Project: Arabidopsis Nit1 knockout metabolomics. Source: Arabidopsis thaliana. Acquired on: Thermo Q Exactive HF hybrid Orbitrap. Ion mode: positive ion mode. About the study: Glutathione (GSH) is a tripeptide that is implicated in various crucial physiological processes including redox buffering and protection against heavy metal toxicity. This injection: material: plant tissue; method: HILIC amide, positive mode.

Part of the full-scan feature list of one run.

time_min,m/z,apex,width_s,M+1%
8.33,261.1084,9.3e5,3,-
8.34,292.1328,5.1e6,3,12
8.34,77.0389,7.1e5,11,-
8.35,367.1104,1.2e6,6,-
8.36,74.0965,3.4e6,6,-
8.36,148.0792,1.8e6,3,-
8.36,128.0707,9.8e5,6,6
8.36,130.0864,8.0e5,3,-
8.36,707.2228,6.6e5,3,32
8.36,379.1037,2.7e6,2,12
8.36,354.0790,1.7e6,3,-
8.36,195.0688,1.1e6,3,13
8.36,216.0667,1.0e6,3,-
8.36,230.0789,7.4e5,3,-
8.36,191.1214,6.3e5,7,-
8.36,387.1621,6.1e5,2,-
8.37,118.0863,2.8e6,10,-
8.37,245.1134,2.2e6,3,11
8.37,395.0777,9.2e5,2,12
8.37,402.1796,8.2e5,2,-
8.37,232.0405,8.1e5,2,-
8.38,74.0965,3.3e6,2,-
8.38,540.1928,1.5e6,3,33
8.39,360.1866,5.1e6,3,15
8.39,153.0758,4.0e6,2,5
8.39,315.1288,1.9e6,3,12
8.39,117.0547,1.4e6,3,3
8.40,249.1084,9.1e5,3,6
8.40,173.0923,7.3e5,4,21
8.40,61.0399,6.2e5,46,-
8.40,229.0587,6.0e5,2,-
8.40,175.1191,5.4e5,12,-
8.41,74.0965,3.3e6,8,-
8.41,174.0763,2.9e6,3,7
8.41,118.0652,1.9e6,13,-
8.41,213.0848,9.0e5,3,-
8.42,192.0868,6.8e5,2,-
8.43,187.1079,1.9e6,3,-
8.43,227.1004,9.1e5,2,-
8.43,243.0744,6.3e5,2,-
8.43,335.0951,5.7e5,3,-
8.44,180.0690,4.0e6,2,6
8.44,128.1183,2.0e6,3,-
8.44,146.1420,1.5e6,3,-
8.44,114.1027,5.7e5,2,-
8.45,269.0398,3.2e6,5,-
8.45,285.0140,1.0e6,3,-
8.45,515.0905,9.5e5,3,-
8.45,402.2480,6.9e5,2,-
8.45,198.1239,6.8e5,2,-
8.46,98.9842,1.1e6,2,-
8.47,393.1270,4.7e6,3,16
8.47,156.1495,3.4e6,3,-
8.47,293.1457,3.1e6,4,8
8.47,259.2559,9.9e5,4,-
8.47,64.7769,7.9e5,3,-
8.48,125.0003,1.9e6,3,-
8.48,151.1015,1.3e6,5,-
8.48,129.0659,1.2e6,4,-
8.48,256.9722,9.9e5,3,-
8.48,134.0751,9.5e5,4,-
8.48,216.0959,8.8e5,3,-
8.48,280.0923,4.9e6,5,-
8.48,171.0765,2.9e6,3,-
8.48,102.0551,2.3e6,8,-
8.48,296.0660,2.2e6,5,-
8.48,184.0734,2.1e6,3,-
8.48,526.1428,1.0e6,2,-
8.48,64.7780,6.3e5,3,-
8.49,147.5681,7.5e5,4,-
8.49,146.5869,7.3e5,4,-
8.49,77.0389,7.2e5,3,-
8.49,89.0758,6.4e5,3,-
8.49,88.0695,6.3e5,2,-
8.50,185.0324,1.9e6,6,-
8.50,316.1871,1.1e6,3,-
8.50,177.0395,6.0e5,2,-
8.51,485.1616,1.0e6,3,-
8.51,356.1189,9.6e5,2,-
8.52,361.0744,1.9e6,3,-
8.52,190.1187,1.4e6,2,-
8.52,130.0440,1.1e6,7,-
8.52,377.0482,9.6e5,2,-
8.52,344.0914,4.1e6,3,16
8.52,278.1171,1.9e6,2,-
8.52,337.1107,7.6e5,4,-
8.53,230.1866,1.5e6,2,-
8.54,375.0987,3.3e6,3,-
8.54,279.1191,1.6e6,5,15
8.54,61.0399,1.4e6,4,-
8.54,134.0560,1.4e6,3,-
8.54,207.0977,1.2e6,5,-
8.54,323.1311,1.1e6,3,-
8.54,130.0569,1.1e6,3,-
8.54,88.0394,5.0e6,3,2
8.54,189.0871,1.1e6,4,-
8.55,215.0179,3.5e6,5,-
8.55,244.1295,2.2e6,3,-
8.55,346.1250,7.1e5,3,-
8.55,221.1135,6.8e5,3,-
8.55,328.1257,5.5e5,2,-
8.56,133.0608,9.7e5,1,-
8.56,172.0718,6.7e5,2,-
8.57,88.0758,4.9e6,2,-
8.57,214.0777,8.5e5,10,-
8.57,77.0389,6.6e5,6,-
8.57,74.0965,3.3e6,5,-
8.57,185.0324,3.1e6,2,3
8.57,219.0977,1.7e6,3,9
8.57,156.1133,8.0e5,18,-
8.58,305.1346,3.4e6,4,11
8.58,118.0863,2.6e6,4,-
8.58,222.0974,8.4e5,3,-
8.58,204.0868,7.1e5,4,-
8.59,309.0584,2.5e6,2,-
8.59,309.1158,7.1e5,2,-
8.59,92.0370,5.8e5,3,-
8.60,134.0579,2.9e6,2,-
8.60,150.0762,7.3e5,5,-
8.61,265.1145,4.7e6,3,12
8.61,70.0289,1.4e6,4,-
8.61,214.1017,7.7e5,7,-
8.61,264.1081,6.5e5,3,-
8.61,74.0237,2.4e6,3,-
8.61,98.0237,9.6e5,3,-
8.61,475.1771,6.7e5,4,-
8.62,365.1057,3.8e6,5,12
8.62,381.0795,1.2e6,6,16
8.63,255.0588,1.0e6,3,-
8.63,271.0327,5.6e5,3,-
8.65,124.0392,7.8e5,1,-
8.65,280.1142,7.0e5,2,-
8.65,322.1068,6.1e5,3,-
8.65,218.1138,1.9e6,3,-
8.65,177.0248,1.1e6,6,-
8.65,361.1834,8.5e5,4,-
8.65,147.5653,7.2e5,3,-
8.65,233.1126,6.8e5,5,-
8.66,133.0685,2.6e6,4,-
8.66,85.0285,1.3e6,3,-
8.66,153.0918,7.4e5,3,-
8.66,148.5562,6.7e5,3,-
8.66,86.0570,5.5e5,2,-
8.67,186.0165,1.3e6,3,-
8.67,145.8938,1.2e6,3,-
8.67,150.2755,1.1e6,3,-
8.67,131.0471,7.3e5,3,-
8.67,295.1138,7.2e5,2,-
8.67,146.5658,6.8e5,2,-
8.67,149.5785,6.5e5,3,-
8.68,149.0576,3.9e6,3,-
8.68,124.0394,3.1e6,3,-
8.68,131.0340,1.9e6,4,-
8.68,171.0764,1.5e6,3,-
8.68,87.0633,1.1e6,3,-
8.68,105.0740,8.1e5,3,-
8.68,150.0729,7.2e5,3,-
8.68,192.0243,6.9e5,3,-
8.68,152.0317,6.7e5,2,-
8.68,147.5676,6.2e5,2,-
8.68,172.1446,2.1e6,3,-
8.68,279.1013,1.8e6,3,-
8.70,195.0979,1.9e6,5,-
8.70,290.0808,5.5e5,3,-
8.70,368.7339,5.4e5,4,-
8.70,116.0707,4.8e6,4,-
8.70,177.1002,4.6e6,4,-
8.70,70.0652,2.8e6,4,-
8.70,115.0867,2.7e6,3,-
8.70,133.0972,1.8e6,3,-
8.70,114.0551,1.8e6,4,-
8.70,148.0794,1.2e6,8,-
8.70,130.0975,1.1e6,3,-
8.70,160.0740,1.0e6,3,-
8.70,158.0927,8.8e5,3,-
8.70,141.0659,6.5e5,4,-
8.70,86.0601,5.6e5,5,-
8.71,224.1131,9.9e5,3,-
8.71,177.0870,6.8e5,3,-
8.73,441.1553,1.7e6,3,-
8.73,215.0622,1.1e6,4,-
8.73,288.2033,7.0e5,3,-
8.73,540.2012,5.8e5,4,-
8.73,101.0792,5.4e5,9,-
8.74,118.0652,2.0e6,12,-
8.74,171.1493,1.4e6,3,12
8.74,164.0918,7.3e5,3,-
8.74,391.1591,7.1e5,2,-
8.74,189.1731,5.7e5,2,-
8.75,238.0452,3.8e6,3,5
8.75,74.0965,3.3e6,3,-
8.75,118.0863,3.1e6,13,-
8.75,453.1474,1.5e6,2,16
8.75,431.1193,1.4e6,2,-
8.75,254.0191,1.3e6,3,-
8.75,301.1695,1.1e6,3,-
8.75,453.1012,9.2e5,2,-
8.75,280.0851,8.8e5,4,-
8.75,315.1011,7.5e5,4,-
8.75,129.0370,6.9e5,11,-
